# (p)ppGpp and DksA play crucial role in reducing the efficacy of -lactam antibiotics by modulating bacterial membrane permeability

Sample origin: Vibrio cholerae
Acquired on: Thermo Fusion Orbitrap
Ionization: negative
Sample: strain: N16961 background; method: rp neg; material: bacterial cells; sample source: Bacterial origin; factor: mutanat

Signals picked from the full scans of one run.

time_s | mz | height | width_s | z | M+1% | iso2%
402 | 184.9159 | 5.3e3 | 46 | - | - | -
402 | 444.8914 | 4.0e3 | 11 | - | - | -
402 | 143.1076 | 4.0e3 | 16 | - | - | -
402 | 174.8287 | 3.9e3 | 11 | - | - | -
402 | 181.0717 | 3.0e3 | 28 | - | - | -
402 | 130.9575 | 2.9e3 | 18 | - | - | -
403 | 204.9567 | 1.0e4 | 117 | - | - | -
403 | 274.9962 | 3.5e3 | 19 | - | - | -
405 | 243.1715 | 3.3e4 | 7 | - | - | -
405 | 159.0662 | 2.9e4 | 14 | - | - | -
405 | 141.0556 | 2.3e4 | 23 | - | - | -
405 | 149.0242 | 6.1e3 | 113 | - | - | -
405 | 396.9215 | 4.6e3 | 7 | - | - | -
405 | 303.8963 | 4.6e3 | 35 | - | - | -
405 | 413.8816 | 4.4e3 | 89 | - | - | -
405 | 201.8893 | 4.3e3 | 51 | - | - | -
405 | 113.9260 | 4.3e3 | 168 | - | - | -
405 | 464.8787 | 4.0e3 | 25 | - | - | -
405 | 525.8668 | 3.3e3 | 21 | - | - | -
405 | 193.0094 | 2.5e3 | 18 | - | - | -
407 | 272.9123 | 5.6e3 | 35 | - | - | -
407 | 193.0354 | 5.5e3 | 44 | - | - | -
407 | 162.9398 | 5.4e3 | 184 | - | - | -
407 | 155.0712 | 5.0e3 | 66 | - | - | -
407 | 126.8808 | 4.0e3 | 23 | - | - | -
407 | 475.8377 | 4.0e3 | 34 | - | - | -
407 | 173.1182 | 3.7e3 | 19 | - | - | -
407 | 553.8746 | 3.5e3 | 41 | - | - | -
409 | 237.9305 | 4.0e3 | 19 | - | - | -
409 | 218.9344 | 3.0e3 | 18 | - | - | -
409 | 435.8942 | 2.8e3 | 12 | - | - | -
411 | 389.8924 | 3.4e3 | 16 | - | - | -
411 | 299.9311 | 3.4e3 | 28 | - | - | -
411 | 127.0763 | 3.1e3 | 28 | - | - | -
411 | 195.9679 | 3.0e3 | 11 | - | - | -
411 | 172.9412 | 2.9e3 | 18 | - | - | -
412 | 213.0769 | 5.6e3 | 12 | - | - | -
412 | 184.9504 | 4.4e3 | 35 | - | - | -
412 | 262.9119 | 4.4e3 | 27 | - | - | -
412 | 403.8787 | 3.6e3 | 87 | - | - | -
414 | 174.8284 | 3.5e3 | 12 | - | - | -
414 | 328.9341 | 3.4e3 | 14 | - | - | -
414 | 178.9936 | 2.8e3 | 12 | - | - | -
416 | 112.9990 | 1.5e4 | 37 | - | - | -
416 | 344.1830 | 7.2e3 | 12 | - | - | -
416 | 511.7925 | 4.2e3 | 19 | - | - | -
416 | 235.9088 | 3.6e3 | 14 | - | - | -
416 | 253.9190 | 3.1e3 | 14 | - | - | -
416 | 617.2253 | 3.1e3 | 42 | - | - | -
418 | 154.0145 | 1.6e4 | 34 | - | - | -
418 | 91.2347 | 6.2e3 | 32 | - | - | -
419 | 88.9879 | 4.0e3 | 66 | - | - | -
419 | 433.8369 | 3.8e3 | 27 | - | - | -
419 | 85.0293 | 2.8e3 | 32 | - | - | -
421 | 363.1201 | 2.2e4 | 5 | - | - | -
421 | 182.8966 | 4.6e3 | 34 | - | - | -
421 | 169.0869 | 4.1e3 | 30 | - | - | -
421 | 298.8875 | 4.1e3 | 87 | - | - | -
421 | 428.8717 | 3.6e3 | 16 | - | - | -
421 | 361.8724 | 3.3e3 | 7 | - | - | -
421 | 146.9493 | 2.6e3 | 9 | - | - | -
421 | 342.8968 | 2.6e3 | 11 | - | - | -
423 | 174.8287 | 4.4e3 | 25 | - | - | -
423 | 248.8872 | 3.9e3 | 30 | - | - | -
423 | 396.9216 | 3.7e3 | 11 | - | - | -
423 | 139.0399 | 3.5e3 | 19 | - | - | -
425 | 134.0471 | 3.0e4 | 154 | - | - | -
425 | 165.0192 | 2.4e4 | 18 | - | - | -
425 | 211.9181 | 9.2e3 | 255 | - | - | -
425 | 221.9029 | 4.5e3 | 30 | - | - | -
425 | 126.9791 | 4.2e3 | 44 | - | - | -
425 | 159.9862 | 4.1e3 | 78 | - | - | -
425 | 236.9993 | 4.1e3 | 12 | - | - | -
425 | 543.8250 | 3.9e3 | 7 | - | - | -
425 | 254.9393 | 3.6e3 | 28 | - | - | -
425 | 385.9390 | 3.3e3 | 18 | - | - | -
425 | 198.9316 | 3.1e3 | 16 | - | - | -
425 | 135.0311 | 3.1e3 | 14 | - | - | -
426 | 330.2037 | 1.6e4 | 9 | - | - | -
426 | 212.9792 | 1.1e4 | 112 | - | - | -
426 | 589.8426 | 3.9e3 | 19 | - | - | -
428 | 128.9594 | 3.0e4 | 280 | - | - | -
428 | 158.0822 | 1.4e4 | 128 | - | - | -
428 | 136.8630 | 5.7e3 | 34 | - | - | -
428 | 357.8897 | 3.4e3 | 16 | - | - | -
430 | 82.9717 | 3.1e4 | 67 | - | - | -
430 | 207.0121 | 2.6e4 | 11 | - | - | -
430 | 401.2408 | 2.1e4 | 7 | - | - | -
430 | 112.9991 | 1.5e4 | 119 | - | - | -
430 | 374.2218 | 7.3e3 | 7 | - | - | -
430 | 530.8667 | 6.5e3 | 96 | - | - | -
430 | 381.8682 | 4.5e3 | 35 | - | - | -
430 | 456.8617 | 4.4e3 | 92 | - | - | -
430 | 673.8754 | 3.5e3 | 23 | - | - | -
430 | 402.8702 | 3.1e3 | 16 | - | - | -
432 | 90.9925 | 1.5e4 | 18 | - | - | -
432 | 114.9896 | 8.5e3 | 21 | - | - | -
432 | 200.9980 | 6.0e3 | 71 | - | - | -
432 | 217.9525 | 4.0e3 | 30 | - | - | -
432 | 146.9437 | 3.9e3 | 97 | - | - | -
432 | 216.8772 | 3.8e3 | 23 | - | - | -
432 | 115.0147 | 3.8e3 | 14 | - | - | -
434 | 168.9893 | 2.5e4 | 105 | - | - | -
434 | 155.0712 | 4.4e3 | 66 | - | - | -
434 | 398.8869 | 3.2e3 | 16 | - | - | -
435 | 178.9489 | 8.7e3 | 151 | - | - | -
435 | 215.0926 | 4.2e3 | 50 | - | - | -
435 | 123.0279 | 3.7e3 | 32 | - | - | -
437 | 177.9570 | 1.4e4 | 227 | - | - | -
437 | 199.0588 | 1.0e4 | 9 | - | - | -
437 | 667.8588 | 4.3e3 | 58 | - | - | -
437 | 640.8397 | 4.3e3 | 51 | - | - | -
437 | 173.1182 | 4.0e3 | 27 | - | - | -
437 | 181.0717 | 3.7e3 | 27 | - | - | -
437 | 218.9634 | 3.0e3 | 14 | - | - | -
439 | 90.9935 | 1.5e4 | 9 | - | - | -
439 | 167.0349 | 9.6e3 | 12 | - | - | -
441 | 90.9951 | 9.3e3 | 39 | - | - | -
441 | 343.8939 | 7.6e3 | 25 | - | - | -
441 | 187.0612 | 7.2e3 | 11 | - | - | -
441 | 151.0399 | 3.9e3 | 46 | - | - | -
441 | 76.9878 | 3.4e3 | 28 | - | - | -
441 | 90.9524 | 3.2e3 | 41 | - | - | -
441 | 237.9304 | 3.1e3 | 30 | - | - | -
442 | 231.9436 | 1.4e4 | 208 | - | - | -
442 | 243.9471 | 4.1e3 | 46 | - | - | -
442 | 143.1076 | 3.9e3 | 39 | - | - | -
442 | 345.8941 | 3.4e3 | 19 | - | - | -
442 | 88.9879 | 3.0e3 | 16 | - | - | -
442 | 113.0002 | 2.7e3 | 12 | - | - | -
444 | 225.9267 | 8.6e3 | 94 | - | - | -
444 | 125.0242 | 4.1e3 | 12 | - | - | -
444 | 325.9014 | 2.7e3 | 21 | - | - | -
446 | 222.9837 | 4.6e3 | 21 | - | - | -
446 | 388.8740 | 4.4e3 | 23 | - | - | -
446 | 146.9876 | 4.2e3 | 19 | - | - | -
446 | 544.8621 | 3.9e3 | 19 | - | - | -
446 | 536.8848 | 3.5e3 | 14 | - | - | -
446 | 234.9118 | 3.4e3 | 9 | - | - | -
446 | 524.8492 | 3.3e3 | 42 | - | - | -
448 | 91.2348 | 7.2e3 | 41 | - | - | -
448 | 118.9924 | 6.0e3 | 69 | - | - | -
448 | 188.9331 | 5.6e3 | 28 | - | - | -
448 | 163.9287 | 3.9e3 | 34 | - | - | -
448 | 306.9243 | 3.6e3 | 21 | - | - | -
448 | 525.8669 | 3.1e3 | 12 | - | - | -
448 | 283.0213 | 3.1e3 | 11 | - | - | -
449 | 114.9896 | 8.2e3 | 19 | - | - | -
449 | 264.9346 | 7.5e3 | 119 | - | - | -
449 | 90.7730 | 7.2e3 | 53 | - | - | -
449 | 146.9875 | 6.2e3 | 62 | - | - | -
449 | 232.9351 | 4.9e3 | 14 | - | - | -
449 | 107.9937 | 3.3e3 | 16 | - | - | -
451 | 90.9956 | 1.2e4 | 12 | - | - | -
451 | 147.9700 | 5.1e3 | 128 | - | - | -
451 | 369.9025 | 4.8e3 | 21 | - | - | -
451 | 201.8893 | 4.7e3 | 12 | - | - | -
451 | 127.0013 | 4.3e3 | 104 | - | - | -
451 | 396.9213 | 3.4e3 | 18 | - | - | -
451 | 130.9574 | 3.4e3 | 12 | - | - | -
453 | 154.9741 | 2.8e4 | 174 | - | - | -
453 | 208.9366 | 1.6e4 | 215 | - | - | -
453 | 179.0349 | 1.1e4 | 19 | - | - | -
453 | 485.8872 | 5.5e3 | 92 | - | - | -
453 | 212.9982 | 3.9e3 | 14 | - | - | -
455 | 289.9344 | 4.8e3 | 25 | - | - | -
455 | 221.9030 | 4.2e3 | 12 | - | - | -
455 | 330.8993 | 3.8e3 | 30 | - | - | -
457 | 188.9980 | 1.0e4 | 90 | - | - | -
457 | 245.9844 | 6.4e3 | 32 | - | - | -
457 | 142.9961 | 4.1e3 | 28 | - | - | -
457 | 201.1133 | 3.8e3 | 14 | - | - | -
458 | 229.1558 | 2.5e4 | 7 | - | - | -
458 | 461.8814 | 5.1e3 | 34 | - | - | -
460 | 440.8893 | 9.4e3 | 94 | - | - | -
460 | 316.8748 | 5.7e3 | 62 | - | - | -
460 | 385.9390 | 5.4e3 | 46 | - | - | -
460 | 252.9743 | 4.3e3 | 18 | - | - | -
460 | 615.8447 | 4.1e3 | 18 | - | - | -
460 | 392.8685 | 4.0e3 | 11 | - | - | -
460 | 128.9496 | 3.9e3 | 9 | - | - | -
460 | 150.9987 | 3.2e3 | 19 | - | - | -
462 | 91.0138 | 1.3e4 | 9 | - | - | -
462 | 233.8612 | 4.9e3 | 83 | - | - | -
462 | 222.9501 | 4.9e3 | 55 | - | - | -
464 | 182.9886 | 3.1e4 | 60 | - | - | -
464 | 144.0454 | 2.7e4 | 5 | - | - | -
464 | 228.9941 | 1.3e4 | 60 | - | - | -
464 | 214.9535 | 9.3e3 | 87 | - | - | -
464 | 321.9045 | 5.1e3 | 27 | - | - | -
464 | 297.0006 | 3.7e3 | 12 | - | - | -
465 | 140.9860 | 1.7e4 | 273 | - | - | -
465 | 146.9233 | 1.5e4 | 162 | - | - | -
465 | 219.0307 | 1.2e4 | 11 | - | - | -
465 | 135.0450 | 5.9e3 | 14 | - | - | -
465 | 200.9973 | 5.3e3 | 16 | - | - | -
465 | 151.0399 | 4.2e3 | 12 | - | - | -
465 | 198.9316 | 4.0e3 | 16 | - | - | -
465 | 229.9374 | 3.8e3 | 19 | - | - | -
465 | 616.8614 | 3.6e3 | 16 | - | - | -
467 | 195.0639 | 2.4e4 | 7 | - | - | -
467 | 233.0024 | 8.6e3 | 35 | - | - | -
467 | 176.9602 | 5.1e3 | 101 | - | - | -
467 | 372.9942 | 4.1e3 | 28 | - | - | -
467 | 113.0002 | 4.0e3 | 19 | - | - | -
469 | 191.0137 | 1.1e4 | 90 | - | - | -
469 | 199.0434 | 8.6e3 | 7 | - | - | -
469 | 480.8864 | 7.3e3 | 87 | - | - | -
469 | 290.9712 | 6.3e3 | 21 | - | - | -
469 | 123.0086 | 5.9e3 | 19 | - | - | -
469 | 547.8569 | 5.2e3 | 62 | - | - | -
469 | 387.8768 | 5.0e3 | 32 | - | - | -
469 | 352.8539 | 3.9e3 | 12 | - | - | -
469 | 226.9093 | 3.5e3 | 12 | - | - | -
471 | 157.0869 | 1.2e4 | 39 | - | - | -
471 | 401.8527 | 5.0e3 | 53 | - | - | -
471 | 172.8319 | 4.6e3 | 55 | - | - | -
471 | 398.8867 | 4.3e3 | 27 | - | - | -
472 | 285.0006 | 9.6e3 | 64 | - | - | -
472 | 400.9096 | 6.8e3 | 108 | - | - | -
472 | 417.8998 | 5.4e3 | 103 | - | - | -
472 | 264.9917 | 5.4e3 | 35 | - | - | -
472 | 277.9907 | 4.9e3 | 12 | - | - | -
472 | 296.9512 | 4.6e3 | 35 | - | - | -
474 | 148.9701 | 2.1e4 | 303 | - | - | -
474 | 196.9843 | 9.6e3 | 59 | - | - | -
474 | 127.0763 | 8.0e3 | 18 | - | - | -
474 | 644.8515 | 5.8e3 | 44 | - | - | -
474 | 297.0169 | 4.9e3 | 11 | - | - | -
476 | 91.0141 | 1.9e4 | 18 | - | - | -
476 | 199.0000 | 1.5e4 | 28 | - | - | -
476 | 168.0302 | 1.4e4 | 16 | - | - | -
476 | 91.0117 | 1.1e4 | 21 | - | - | -
476 | 91.2350 | 6.2e3 | 21 | - | - | -
476 | 598.8543 | 5.5e3 | 108 | - | - | -
476 | 449.8558 | 4.6e3 | 18 | - | - | -
476 | 218.9345 | 4.1e3 | 11 | - | - | -
476 | 119.9074 | 4.0e3 | 7 | - | - | -
478 | 147.9628 | 1.3e4 | 268 | - | - | -
478 | 187.9344 | 6.0e3 | 120 | - | - | -
478 | 515.9062 | 5.0e3 | 14 | - | - | -
478 | 525.8668 | 4.2e3 | 25 | - | - | -
480 | 269.1033 | 2.2e4 | 12 | - | - | -
480 | 463.8962 | 1.7e4 | 165 | - | - | -
480 | 599.8713 | 1.1e4 | 75 | - | - | -
480 | 90.9954 | 9.9e3 | 28 | - | - | -
480 | 224.9992 | 9.6e3 | 57 | - | - | -
480 | 554.8908 | 8.2e3 | 43 | - | - | -
480 | 169.0081 | 6.2e3 | 18 | - | - | -
480 | 343.9789 | 5.3e3 | 78 | - | - | -
480 | 536.8845 | 5.2e3 | 27 | - | - | -
480 | 299.9311 | 4.0e3 | 25 | - | - | -
481 | 254.9899 | 1.1e4 | 82 | - | - | -
481 | 242.9898 | 9.4e3 | 48 | - | - | -
481 | 435.9061 | 5.9e3 | 103 | - | - | -
481 | 303.0274 | 4.3e3 | 30 | - | - | -
483 | 152.9968 | 1.4e4 | 16 | - | - | -
483 | 221.0043 | 1.4e4 | 62 | - | - | -
483 | 192.9589 | 7.4e3 | 124 | - | - | -
483 | 387.0099 | 7.2e3 | 43 | - | - | -
483 | 548.8738 | 6.9e3 | 74 | - | - | -
483 | 447.9188 | 6.4e3 | 81 | - | - | -
483 | 178.9937 | 5.9e3 | 55 | - | - | -
483 | 241.1083 | 5.5e3 | 9 | - | - | -
483 | 369.9024 | 4.7e3 | 20 | - | - | -
483 | 174.8288 | 4.6e3 | 46 | - | - | -
485 | 286.9963 | 2.2e4 | 67 | - | - | -
485 | 216.9930 | 1.6e4 | 20 | - | - | -
485 | 236.9793 | 1.5e4 | 51 | - | - | -
485 | 143.0712 | 1.3e4 | 147 | - | - | -
485 | 173.0031 | 1.0e4 | 32 | - | - | -
485 | 344.9115 | 8.7e3 | 105 | - | - | -
485 | 292.0109 | 8.4e3 | 51 | - | - | -
485 | 172.9578 | 8.4e3 | 115 | - | - | -
485 | 193.0094 | 8.0e3 | 51 | - | - | -
485 | 375.9852 | 7.0e3 | 44 | - | - | -
485 | 204.9246 | 6.9e3 | 76 | - | - | -
485 | 225.0156 | 5.5e3 | 12 | - | - | -
485 | 566.9034 | 4.8e3 | 57 | - | - | -
487 | 153.0556 | 1.7e4 | 7 | - | - | -
487 | 287.0325 | 1.3e4 | 67 | - | - | -
487 | 292.0064 | 1.1e4 | 53 | - | - | -
487 | 205.0294 | 8.2e3 | 50 | - | - | -
487 | 479.8691 | 5.9e3 | 163 | - | - | -
487 | 267.0099 | 5.0e3 | 126 | - | - | -
488 | 183.0049 | 1.7e4 | 7 | - | - | -
488 | 548.2002 | 9.9e3 | 7 | - | - | -
488 | 159.0073 | 8.8e3 | 89 | - | - | -
488 | 236.9993 | 6.4e3 | 60 | - | - | -
488 | 159.1025 | 6.0e3 | 44 | - | - | -
488 | 424.9117 | 5.7e3 | 87 | - | - | -
490 | 294.9820 | 1.9e4 | 9 | - | - | -
490 | 260.0046 | 6.8e3 | 55 | - | - | -
490 | 589.8425 | 6.1e3 | 53 | - | - | -
490 | 315.8777 | 5.5e3 | 69 | - | - | -
490 | 243.9470 | 4.5e3 | 32 | - | - | -
492 | 317.1145 | 1.6e4 | 12 | - | - | -
492 | 418.9160 | 1.4e4 | 144 | - | - | -
492 | 297.1344 | 1.4e4 | 9 | - | - | -
492 | 363.0287 | 9.0e3 | 44 | - | - | -
492 | 412.8990 | 8.5e3 | 131 | - | - | -
492 | 213.0156 | 8.2e3 | 71 | - | - | -
492 | 185.0024 | 7.7e3 | 23 | - | - | -
492 | 155.0097 | 6.8e3 | 142 | - | - | -
492 | 321.9969 | 6.3e3 | 32 | - | - | -
494 | 211.0000 | 2.8e4 | 75 | - | - | -
494 | 207.0050 | 1.4e4 | 82 | - | - | -
494 | 291.9864 | 1.0e4 | 23 | - | - | -
494 | 354.0030 | 9.4e3 | 43 | - | - | -
494 | 257.0055 | 9.3e3 | 57 | - | - | -
494 | 224.9793 | 9.0e3 | 46 | - | - | -
494 | 444.8912 | 6.5e3 | 62 | - | - | -
494 | 271.0213 | 4.7e3 | 18 | - | - | -
496 | 656.8857 | 6.4e3 | 39 | - | - | -
496 | 230.9000 | 6.2e3 | 32 | - | - | -
496 | 249.9051 | 6.0e3 | 99 | - | - | -
497 | 327.9213 | 2.5e4 | 176 | - | - | -
497 | 181.9174 | 1.1e4 | 138 | - | - | -
497 | 282.9779 | 9.1e3 | 18 | - | - | -
497 | 248.9994 | 8.9e3 | 28 | - | - | -
497 | 468.8970 | 7.4e3 | 74 | - | - | -
497 | 227.9668 | 5.9e3 | 101 | - | - | -
497 | 320.9817 | 5.8e3 | 25 | - | - | -
499 | 170.9874 | 1.4e4 | 80 | - | - | -
499 | 387.1147 | 7.7e3 | 83 | - | - | -
499 | 198.9227 | 6.9e3 | 60 | - | - | -
499 | 316.8748 | 6.7e3 | 16 | - | - | -
499 | 349.9123 | 6.3e3 | 115 | - | - | -
499 | 299.0162 | 5.9e3 | 83 | - | - | -
499 | 128.9495 | 5.9e3 | 34 | - | - | -
499 | 103.9763 | 5.7e3 | 11 | - | - | -
501 | 159.9792 | 1.5e4 | 234 | - | - | -
501 | 235.0200 | 7.1e3 | 23 | - | - | -
503 | 309.9969 | 2.7e4 | 28 | - | - | -
503 | 293.0068 | 2.6e4 | 25 | - | - | -
503 | 208.9843 | 2.3e4 | 21 | - | - | -
503 | 261.0167 | 1.2e4 | 21 | - | - | -
503 | 325.9882 | 1.0e4 | 27 | - | - | -
503 | 269.0056 | 9.1e3 | 87 | - | - | -
503 | 368.0188 | 6.1e3 | 18 | - | - | -
503 | 173.5505 | 5.3e3 | 11 | - | - | -
504 | 164.9272 | 2.8e4 | 181 | - | - | -
504 | 300.9024 | 1.5e4 | 122 | - | - | -
504 | 243.1240 | 1.4e4 | 7 | - | - | -
504 | 304.9142 | 1.1e4 | 55 | - | - | -
504 | 230.9890 | 9.3e3 | 27 | - | - | -
504 | 94.9249 | 8.9e3 | 69 | - | - | -
504 | 269.0420 | 7.7e3 | 46 | - | - | -
504 | 422.9911 | 7.5e3 | 27 | - | - | -
504 | 667.8588 | 6.4e3 | 14 | - | - | -
506 | 152.0352 | 1.6e4 | 7 | - | - | -
506 | 413.0256 | 1.5e4 | 59 | - | - | -
506 | 91.0141 | 1.4e4 | 39 | - | - | -
506 | 166.9243 | 1.1e4 | 131 | - | - | -
506 | 277.0081 | 7.5e3 | 20 | - | - | -
508 | 190.9937 | 2.4e4 | 34 | - | - | -
508 | 223.0200 | 2.0e4 | 53 | - | - | -
508 | 531.8836 | 1.7e4 | 126 | - | - | -
508 | 232.9148 | 1.5e4 | 145 | - | - | -
508 | 272.9805 | 1.3e4 | 32 | - | - | -
508 | 331.0225 | 8.8e3 | 57 | - | - | -
508 | 324.0125 | 7.9e3 | 43 | - | - | -
510 | 319.0026 | 2.7e4 | 67 | - | - | -
510 | 174.0019 | 2.3e4 | 181 | - | - | -
510 | 419.0163 | 7.2e3 | 35 | - | - | -
510 | 393.9758 | 7.1e3 | 23 | - | - | -
510 | 154.9327 | 7.1e3 | 105 | - | - | -
512 | 360.2394 | 2.8e4 | 9 | - | - | -
512 | 268.9852 | 2.7e4 | 34 | - | - | -
512 | 274.9962 | 2.7e4 | 34 | - | - | -
512 | 255.0263 | 2.0e4 | 41 | - | - | -
512 | 321.0183 | 1.5e4 | 52 | - | - | -
512 | 186.9988 | 1.5e4 | 76 | - | - | -
512 | 301.0120 | 1.4e4 | 69 | - | - | -
512 | 334.9976 | 1.4e4 | 78 | - | - | -
512 | 352.9881 | 1.2e4 | 53 | - | - | -
512 | 367.9067 | 9.4e3 | 90 | - | - | -
512 | 225.0156 | 9.1e3 | 20 | - | - | -
512 | 298.8876 | 8.6e3 | 62 | - | - | -
512 | 384.8625 | 8.0e3 | 96 | - | - | -
512 | 237.0357 | 8.0e3 | 35 | - | - | -
512 | 154.9924 | 8.0e3 | 64 | - | - | -
512 | 239.0113 | 6.7e3 | 32 | - | - | -
512 | 370.8867 | 6.6e3 | 106 | - | - | -
512 | 360.9745 | 6.2e3 | 9 | - | - | -
513 | 395.9088 | 2.8e4 | 160 | - | - | -
513 | 333.0183 | 2.3e4 | 64 | - | - | -
513 | 307.0026 | 2.2e4 | 30 | - | - | -
513 | 204.9894 | 2.1e4 | 36 | - | - | -
513 | 289.0121 | 1.2e4 | 60 | - | - | -
513 | 605.8882 | 1.1e4 | 91 | - | - | -
513 | 342.0081 | 1.1e4 | 37 | - | - | -
513 | 282.9410 | 9.6e3 | 76 | - | - | -
513 | 313.8807 | 8.9e3 | 71 | - | - | -
513 | 408.8871 | 8.5e3 | 59 | - | - | -
513 | 656.8856 | 6.9e3 | 18 | - | - | -
515 | 304.9868 | 3.1e4 | 59 | - | - | -
515 | 306.9824 | 3.1e4 | 27 | - | - | -
515 | 300.9915 | 2.9e4 | 28 | - | - | -
515 | 286.9762 | 2.6e4 | 21 | - | - | -
